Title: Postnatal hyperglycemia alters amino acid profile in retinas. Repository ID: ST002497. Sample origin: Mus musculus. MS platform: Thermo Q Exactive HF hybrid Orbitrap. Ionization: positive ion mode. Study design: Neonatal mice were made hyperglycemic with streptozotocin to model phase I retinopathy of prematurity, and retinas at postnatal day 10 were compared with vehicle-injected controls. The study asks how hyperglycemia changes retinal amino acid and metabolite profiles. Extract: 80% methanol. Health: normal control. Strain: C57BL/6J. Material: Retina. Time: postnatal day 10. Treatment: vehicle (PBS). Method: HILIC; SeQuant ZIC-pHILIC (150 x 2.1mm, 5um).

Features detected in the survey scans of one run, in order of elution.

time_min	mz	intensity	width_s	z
8.68	110.035	2.2e5	19	-
8.68	326.085	1.6e5	20	1
8.68	442.119	9.9e4	30	-
8.68	138.049	6.8e4	7	-
8.68	196.097	4.8e4	12	-
8.68	166.097	4.0e4	38	-
8.68	420.137	4.0e4	9	-
8.68	100.040	3.3e4	24	-
8.68	151.539	3.3e4	17	-
8.70	155.010	1.1e5	13	-
8.70	369.051	5.3e4	13	-
8.70	498.119	5.0e4	15	-
8.70	146.165	4.8e4	30	-
8.70	74.024	4.2e4	16	-
8.70	329.005	3.5e4	63	-
8.70	134.046	3.3e4	23	-
8.70	216.068	3.3e4	26	-
8.70	152.577	3.2e4	20	-
8.72	152.158	1.1e5	12	-
8.72	174.080	1.1e5	18	-
8.72	173.998	9.4e4	15	-
8.72	203.102	5.9e4	18	-
8.72	192.010	5.6e4	27	-
8.72	236.149	3.7e4	28	-
8.74	198.123	6.1e4	62	-
8.74	186.076	4.8e4	15	-
8.74	128.046	4.7e4	18	-
8.74	162.984	3.9e4	67	-
8.76	130.059	1.9e5	18	-
8.76	605.217	5.3e4	7	-
8.76	327.008	4.0e4	69	-
8.76	380.167	3.9e4	12	-
8.76	325.193	3.2e4	22	-
8.79	104.090	3.7e5	8	-
8.79	759.230	3.4e5	8	1
8.79	129.102	1.5e5	16	-
8.79	123.040	8.3e4	23	-
8.79	86.061	8.3e4	57	-
8.79	216.123	7.1e4	16	-
8.79	429.246	5.5e4	20	-
8.79	395.129	3.2e4	11	-
8.81	479.112	4.6e4	10	-
8.81	235.092	3.3e4	12	-
8.81	106.087	3.2e4	51	-
8.81	207.626	3.1e4	14	-
8.84	104.052	2.7e5	7	-
8.84	435.148	1.9e5	11	1
8.84	385.126	1.5e5	23	-
8.84	275.149	1.3e5	11	-
8.84	131.083	6.9e4	13	-
8.84	231.091	5.3e4	16	-
8.84	202.042	3.1e4	11	-
8.86	328.062	2.1e5	29	1
8.86	176.128	1.5e5	16	-
8.86	134.081	1.3e5	13	-
8.86	284.185	1.2e5	6	-
8.86	204.086	1.2e5	42	-
8.86	341.174	1.2e5	14	-
8.86	257.074	1.0e5	13	-
8.86	244.079	8.3e4	17	-
8.86	162.050	7.4e4	10	-
8.86	332.192	6.8e4	19	-
8.86	891.272	4.6e4	7	-
8.86	288.202	4.2e4	22	-
8.86	179.048	4.1e4	34	-
8.86	240.109	4.1e4	17	-
8.86	414.181	4.0e4	9	-
8.86	400.244	3.3e4	56	-
8.88	212.152	9.1e4	21	-
8.88	310.114	8.7e4	14	-
8.88	222.097	5.8e4	27	-
8.88	144.102	5.4e4	14	-
8.88	242.069	4.1e4	15	-
8.88	188.054	3.9e4	13	-
8.88	473.104	3.7e4	8	-
8.90	206.102	7.0e4	15	-
8.90	193.033	4.1e4	10	-
8.90	132.965	4.1e4	19	-
8.93	413.178	2.2e5	12	-
8.93	119.083	2.1e5	14	-
8.93	124.125	1.6e5	14	-
8.93	270.144	1.5e5	19	-
8.93	72.093	1.5e5	8	-
8.93	611.155	1.2e5	26	-
8.93	124.076	1.1e5	7	-
8.93	72.071	1.0e5	10	-
8.93	131.162	8.2e4	23	-
8.93	171.089	7.8e4	12	-
8.93	192.074	7.3e4	34	-
8.93	170.133	7.1e4	15	-
8.93	212.040	7.0e4	45	-
8.93	170.053	6.0e4	17	-
8.93	306.177	5.8e4	30	-
8.93	246.094	3.9e4	14	-
8.93	227.114	3.7e4	15	-
8.93	235.985	3.5e4	15	-
8.93	213.094	3.3e4	7	-
8.95	159.113	4.0e5	14	1
8.95	347.107	2.6e5	30	-
8.95	329.174	1.2e5	11	-
8.95	96.081	1.1e5	14	-
8.95	279.047	6.6e4	15	-
8.95	80.050	6.3e4	10	-
8.95	356.218	4.2e4	14	-
8.95	122.094	3.7e4	7	-
8.95	95.025	3.3e4	12	-
8.97	194.084	1.2e5	31	-
8.97	113.035	1.0e5	15	-
8.97	935.502	4.6e4	11	-
8.99	284.010	3.1e5	7	1
8.99	165.126	1.0e5	10	-
8.99	212.038	9.4e4	10	-
8.99	170.051	7.6e4	10	-
8.99	230.096	4.9e4	21	-
8.99	305.982	4.9e4	26	-
8.99	196.063	4.2e4	12	-
8.99	401.178	4.1e4	11	-
8.99	98.072	4.0e4	45	-
8.99	146.027	3.6e4	12	-
8.99	73.078	3.1e4	15	-
9.02	517.169	3.0e5	22	-
9.02	147.047	1.3e5	15	-
9.02	307.078	9.5e4	33	-
9.02	388.072	9.2e4	14	-
9.02	495.187	7.3e4	19	-
9.02	273.108	6.0e4	12	-
9.02	250.139	5.0e4	8	-
9.02	214.127	4.9e4	25	-
9.02	872.264	4.6e4	10	-
9.02	218.138	4.5e4	12	-
9.02	213.094	4.5e4	7	-
9.02	257.186	4.4e4	12	-
9.02	76.089	4.1e4	10	-
9.02	177.087	3.9e4	29	-
9.02	215.094	3.6e4	25	-
9.02	348.110	3.6e4	18	-
9.02	850.282	3.5e4	11	-
9.04	217.154	4.0e5	15	1
9.04	115.051	3.1e5	12	-
9.04	164.074	2.2e5	15	-
9.04	192.123	8.9e4	13	-
9.04	123.055	7.3e4	9	-
9.04	224.058	6.8e4	29	-
9.04	187.107	6.6e4	14	-
9.04	605.147	6.4e4	22	-
9.04	329.156	4.9e4	6	-
9.04	146.081	4.4e4	11	-
9.06	284.014	2.6e5	8	1
9.06	174.160	1.5e5	21	-
9.09	891.584	9.6e4	15	-
9.09	116.157	4.2e4	7	-
9.11	122.060	3.8e5	5	-
9.13	267.120	1.2e5	23	-
9.13	90.056	1.2e5	12	-
9.13	328.161	7.6e4	25	-
9.15	279.101	3.5e5	15	-
9.15	405.176	1.5e5	14	-
9.15	248.124	9.0e4	11	-
9.15	123.056	7.4e4	10	-
9.15	115.727	7.1e4	12	-
9.15	518.172	6.7e4	20	-
9.15	445.165	5.3e4	8	-
9.15	875.917	4.3e4	17	-
9.17	215.139	2.0e5	45	-
9.17	163.053	1.6e5	38	-
9.17	323.058	8.2e4	33	-
9.17	324.053	5.5e4	22	-
9.17	628.327	5.3e4	26	-
9.17	397.256	5.0e4	12	-
9.20	70.055	2.2e5	11	-
9.20	219.019	2.0e5	19	-
9.20	819.300	1.3e5	10	1
9.20	112.051	7.4e4	14	-
9.20	354.202	4.7e4	15	-
9.20	69.813	3.3e4	21	-
9.22	237.147	3.3e5	12	-
9.22	279.254	6.2e4	16	-
9.25	124.089	2.2e5	18	-
9.25	152.070	1.7e5	14	-
9.25	421.144	1.4e5	11	-
9.25	98.061	1.2e5	18	-
9.25	651.271	1.1e5	11	-
9.25	194.048	1.1e5	16	-
9.25	157.080	6.7e4	16	-
9.25	461.624	5.8e4	15	-
9.25	276.107	5.8e4	95	-
9.25	904.799	4.8e4	19	-
9.25	71.063	3.9e4	19	-
9.25	464.289	3.8e4	16	-
9.27	121.088	2.9e5	16	-
9.27	70.076	2.1e5	7	-
9.27	115.728	1.2e5	14	-
9.27	116.415	1.1e5	18	-
9.27	290.159	9.9e4	11	-
9.29	122.061	4.0e5	13	-
9.29	160.034	2.4e5	13	-
9.29	116.418	1.1e5	7	-
9.29	253.116	1.1e5	10	-
9.29	221.017	9.1e4	16	-
9.29	245.161	4.1e4	7	-
9.31	116.162	1.9e5	11	-
9.31	115.726	1.3e5	21	-
9.31	174.149	6.8e4	15	-
9.31	116.135	5.0e4	13	-
9.31	384.151	4.4e4	18	-
9.31	186.123	4.0e4	14	-
9.34	158.092	3.0e5	16	-
9.34	333.172	6.8e4	24	-
9.34	112.087	6.6e4	27	-
9.34	319.126	6.5e4	11	-
9.34	307.064	4.3e4	7	-
9.34	247.079	3.6e4	14	-
9.36	122.110	2.5e5	8	-
9.36	211.105	2.4e5	13	-
9.36	126.066	2.3e5	17	-
9.36	230.113	8.6e4	16	-
9.36	284.135	7.9e4	17	-
9.36	465.173	3.4e4	15	-
9.38	297.144	9.3e4	10	-
9.38	218.113	4.8e4	29	-
9.38	329.154	3.2e4	8	-
9.41	233.149	3.9e4	10	-
9.44	194.045	1.9e5	12	-
9.44	137.060	9.2e4	10	-
9.44	126.103	7.1e4	11	-
9.44	103.055	6.5e4	12	-
9.44	219.134	6.2e4	12	-
9.44	96.069	6.1e4	8	-
9.44	226.080	5.6e4	16	-
9.44	252.095	5.5e4	10	-
9.44	632.157	4.1e4	12	-
9.44	267.137	3.8e4	8	-
9.44	191.164	3.3e4	12	-
9.46	214.090	4.1e5	18	-
9.46	118.065	3.1e5	13	-
9.46	363.155	2.5e5	12	1
9.46	121.065	2.0e5	12	-
9.46	190.107	1.4e5	28	-
9.46	385.137	1.2e5	13	-
9.46	171.089	1.1e5	9	-
9.46	100.113	1.0e5	29	-
9.46	86.061	6.6e4	23	-
9.46	111.056	6.5e4	20	-
9.46	244.093	4.8e4	21	-
9.46	218.154	4.6e4	18	-
9.46	81.045	4.5e4	19	-
9.46	212.152	4.5e4	13	-
9.46	120.066	3.8e4	9	-
9.46	109.077	3.7e4	12	-
9.48	183.078	2.1e5	16	-
9.48	235.913	2.0e5	37	-
9.48	250.051	1.7e5	34	-
9.48	298.114	1.2e5	13	-
9.48	260.058	1.1e5	14	-
9.48	156.074	8.7e4	10	-
9.48	98.078	8.0e4	9	-
9.48	164.070	7.6e4	13	-
9.48	373.182	7.0e4	11	-
9.48	173.081	6.5e4	9	-
9.48	220.037	5.8e4	12	-
9.48	214.099	5.7e4	13	-
9.48	206.081	5.2e4	13	-
9.48	97.077	5.0e4	26	-
9.48	241.115	5.0e4	12	-
9.48	188.070	4.9e4	14	-
9.48	395.164	4.4e4	10	-
9.48	101.070	4.2e4	13	-
9.48	180.159	3.8e4	12	-
9.48	385.219	3.4e4	12	-
9.48	109.065	3.1e4	12	-
9.48	202.180	3.1e4	12	-
9.48	138.055	3.0e4	10	-
9.51	143.082	3.6e5	14	-
9.51	223.107	2.5e5	12	-
9.51	130.068	2.0e5	13	-
9.51	393.169	1.6e5	12	-
9.51	127.076	1.0e5	12	-
9.51	212.039	7.7e4	17	-
9.51	212.150	6.2e4	16	-
9.51	177.087	5.1e4	14	-
9.51	187.126	4.9e4	30	-
9.51	407.119	4.9e4	9	-
9.51	233.135	4.5e4	6	-
9.51	191.111	4.2e4	10	-
9.51	403.196	3.8e4	9	-
9.51	144.096	3.7e4	12	-
9.54	175.058	2.7e5	15	-
9.54	243.095	2.2e5	24	-
9.54	252.144	2.1e5	161	-
9.54	243.108	1.6e5	20	-
9.54	221.113	9.9e4	16	-
9.54	437.133	7.3e4	16	-
9.54	225.071	5.1e4	13	-
9.54	419.315	4.9e4	40	-
9.54	107.049	4.0e4	13	-
9.54	333.130	3.6e4	13	-
9.54	229.092	3.4e4	9	-
9.56	247.128	1.8e5	13	-
9.56	105.043	1.0e5	18	-
9.56	429.101	9.9e4	16	-
9.56	279.047	8.1e4	14	-
9.56	220.118	7.9e4	16	-
9.56	148.043	5.4e4	9	-
9.56	237.911	4.6e4	17	-
9.56	160.108	4.6e4	13	-
9.56	164.073	3.9e4	6	-
9.56	256.165	3.7e4	12	-
9.58	190.144	2.6e5	14	-
9.58	150.077	2.1e5	11	-
9.58	369.213	1.8e5	25	-
9.58	181.008	1.7e5	11	-
9.58	384.064	7.0e4	5	-
9.58	136.062	6.7e4	19	-
9.58	347.094	4.9e4	8	-
9.58	314.084	4.4e4	8	-
9.60	334.139	3.1e5	12	1
9.60	88.076	1.8e5	18	-
9.60	204.086	1.6e5	24	-
9.60	291.069	1.5e5	18	-
9.60	144.066	1.4e5	25	-
9.60	231.145	1.3e5	15	-
9.60	128.071	1.1e5	17	-
9.60	248.027	9.9e4	13	-
9.60	180.069	9.6e4	7	-
9.63	168.063	1.6e5	15	-
9.63	112.051	9.8e4	33	-
9.63	140.038	7.4e4	13	-
9.63	260.074	5.7e4	7	-
9.63	97.992	5.4e4	10	-
9.65	156.077	1.1e5	9	-
9.65	461.623	7.8e4	21	-
9.67	161.542	3.0e5	12	-
9.67	162.685	2.8e5	8	-
9.67	393.095	6.5e4	17	-
9.69	372.116	6.7e4	8	-
9.71	146.085	4.1e5	9	-
9.71	161.547	2.2e5	16	-
9.71	162.681	1.8e5	17	-
9.71	162.362	1.6e5	17	-
9.71	164.067	1.1e5	41	-
9.71	133.841	7.0e4	16	-
9.71	100.531	6.0e4	17	-
9.71	100.530	5.3e4	22	-
9.74	161.130	2.2e5	17	-
9.74	161.862	2.1e5	15	-
9.74	323.217	1.8e5	11	-
9.74	85.029	1.7e5	15	-
9.74	279.255	1.1e5	15	-
9.74	168.946	1.1e5	12	-
9.74	461.629	9.6e4	12	-
9.74	904.796	9.2e4	11	-
9.74	226.195	8.8e4	16	-
9.74	78.268	7.7e4	19	-
9.74	88.357	7.4e4	13	-
9.74	115.405	7.1e4	16	-
9.76	233.915	2.2e5	36	-
9.76	147.115	1.7e5	11	-
9.76	155.154	1.7e5	26	-
9.76	101.060	1.5e5	15	-
9.76	193.095	1.4e5	31	-
9.76	904.782	1.3e5	17	-
9.76	628.323	1.0e5	19	-
9.76	283.116	9.4e4	23	-
9.76	279.251	9.2e4	21	-
9.76	133.843	8.3e4	21	-
9.76	353.434	7.2e4	17	-
9.76	69.813	5.7e4	19	-
9.76	132.965	5.3e4	16	-
9.76	103.956	4.4e4	40	-
9.78	291.021	2.2e5	12	-
9.78	279.118	2.1e5	17	-
9.78	148.097	1.5e5	26	-
9.78	88.356	5.1e4	15	-
9.78	78.267	4.9e4	21	-
9.78	98.985	4.6e4	11	-
9.80	174.033	1.2e5	38	-
9.80	69.813	5.0e4	8	-
9.83	269.039	4.0e5	12	-
9.83	146.150	4.0e5	15	-
9.83	95.061	8.8e4	57	-
9.85	144.102	2.8e5	9	-
9.85	176.092	1.9e5	9	-
9.85	277.089	1.7e5	16	-
9.85	220.064	1.6e5	15	-
9.85	87.045	8.5e4	11	-
9.85	247.129	7.2e4	9	-
9.85	429.093	6.8e4	12	-
9.85	70.066	6.0e4	18	-
9.85	260.074	5.0e4	7	-
9.87	596.217	2.5e5	12	-
9.87	130.967	1.4e5	22	-
9.87	190.118	1.1e5	10	-
9.87	331.063	6.0e4	8	-
9.87	127.050	5.0e4	8	-
9.89	128.954	3.6e5	25	-
9.89	136.062	1.6e5	23	-
9.89	234.982	6.4e4	22	-
9.92	407.111	3.6e5	16	-
9.92	188.035	2.6e5	12	-
9.92	197.089	1.4e5	11	-
